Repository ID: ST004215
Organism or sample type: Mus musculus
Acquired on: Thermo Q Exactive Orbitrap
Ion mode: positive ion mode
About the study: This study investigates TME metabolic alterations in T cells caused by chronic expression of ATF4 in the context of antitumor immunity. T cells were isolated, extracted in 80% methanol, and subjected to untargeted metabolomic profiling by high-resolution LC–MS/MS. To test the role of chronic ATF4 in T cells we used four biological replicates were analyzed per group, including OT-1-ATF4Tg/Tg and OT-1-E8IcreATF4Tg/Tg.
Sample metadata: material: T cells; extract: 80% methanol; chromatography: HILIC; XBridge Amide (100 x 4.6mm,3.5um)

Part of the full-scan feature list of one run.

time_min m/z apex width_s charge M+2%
20.30 142.9480 3.1e4 25 - -
20.30 231.2176 3.1e4 216 - -
20.30 156.0418 2.2e4 10 - -
20.33 225.0716 4.2e5 26 1 14
20.33 236.1488 2.7e5 24 1 -
20.33 194.1173 2.4e5 436 - -
20.33 184.0452 2.0e5 25 1 12
20.33 183.0613 1.9e5 28 1 16
20.33 241.0491 1.8e5 28 - -
20.33 206.0771 1.7e5 45 1 16
20.33 225.2070 1.5e5 16 - -
20.33 132.0970 1.3e5 77 - -
20.33 60.0639 9.8e4 135 - -
20.33 174.8957 9.7e4 25 - -
20.33 112.1120 7.8e4 28 - -
20.33 245.2332 7.7e4 16 - -
20.33 224.0876 7.1e4 28 - -
20.33 222.1121 5.8e4 269 - -
20.33 243.0822 4.6e4 56 - -
20.33 263.0275 4.0e4 11 - -
20.33 202.0557 3.7e4 28 - -
20.33 60.0576 3.2e4 16 - -
20.33 206.0271 2.9e4 16 - -
20.33 132.1140 2.8e4 17 - -
20.33 120.1018 2.7e4 143 - -
20.33 252.1436 2.4e4 28 - -
20.33 294.8541 2.3e4 21 - -
20.33 217.1179 2.2e4 38 - -
20.33 124.0238 2.1e4 45 - -
20.36 113.1073 1.7e5 30 - -
20.36 139.0501 1.3e5 269 - -
20.36 200.0227 1.0e5 142 - -
20.36 62.0602 1.0e5 283 - -
20.36 204.1227 7.2e4 557 - -
20.36 148.0966 7.0e4 498 - -
20.36 166.0511 6.3e4 28 - -
20.36 213.2070 5.2e4 31 - -
20.36 103.0865 4.7e4 280 - -
20.36 260.0437 3.9e4 16 - -
20.36 154.0441 3.8e4 159 - -
